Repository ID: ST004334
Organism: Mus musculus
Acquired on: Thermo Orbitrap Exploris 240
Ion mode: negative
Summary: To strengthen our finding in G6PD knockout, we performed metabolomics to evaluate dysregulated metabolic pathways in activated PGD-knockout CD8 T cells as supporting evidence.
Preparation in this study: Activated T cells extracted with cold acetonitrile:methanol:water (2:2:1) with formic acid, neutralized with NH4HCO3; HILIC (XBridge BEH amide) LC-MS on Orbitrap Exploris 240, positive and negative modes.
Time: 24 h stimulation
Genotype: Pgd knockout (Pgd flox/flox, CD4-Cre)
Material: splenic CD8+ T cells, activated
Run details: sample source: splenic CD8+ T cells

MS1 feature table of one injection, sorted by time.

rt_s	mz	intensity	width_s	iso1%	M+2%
558	179.038	7.2e4	94	-	-
559	170.080	1.3e5	29	8	-
559	177.077	5.2e4	155	-	-
559	211.082	4.4e4	23	-	-
560	212.091	4.3e5	30	7	-
560	119.017	2.3e5	47	-	-
560	280.104	1.5e5	23	9	-
560	349.124	8.9e4	52	-	-
560	283.164	6.6e4	22	15	-
560	259.119	5.8e4	47	-	-
560	277.129	4.7e4	80	-	-
560	226.075	4.0e4	28	-	-
560	333.156	3.8e4	71	-	-
560	293.176	3.3e4	92	-	-
561	94.981	5.9e5	24	-	-
561	187.038	3.8e4	23	-	-
562	151.061	5.7e5	24	4	-
562	115.077	6.3e4	247	-	-
562	342.095	5.2e4	23	34	-
562	130.092	4.8e4	9	-	-
562	194.906	4.1e4	44	-	-
566	94.981	5.8e5	24	-	-
566	132.030	4.8e5	23	-	-
567	125.900	4.3e5	36	-	-
567	172.958	1.2e5	41	-	-
567	255.982	1.1e5	45	-	-
567	103.957	7.0e4	80	-	-
567	236.879	3.6e4	59	-	-
568	149.945	8.2e4	98	-	-
568	238.877	3.4e4	63	-	-
569	256.059	5.0e4	26	-	-
570	247.843	7.7e4	65	-	-
570	181.009	5.3e4	34	-	-
573	188.939	1.1e5	27	-	-
573	196.994	5.2e4	36	-	-
573	228.932	3.9e4	23	-	-
575	230.047	1.2e5	17	8	-
575	299.068	6.9e4	30	12	-
575	188.036	6.4e4	25	-	-
575	204.913	3.9e4	28	-	-
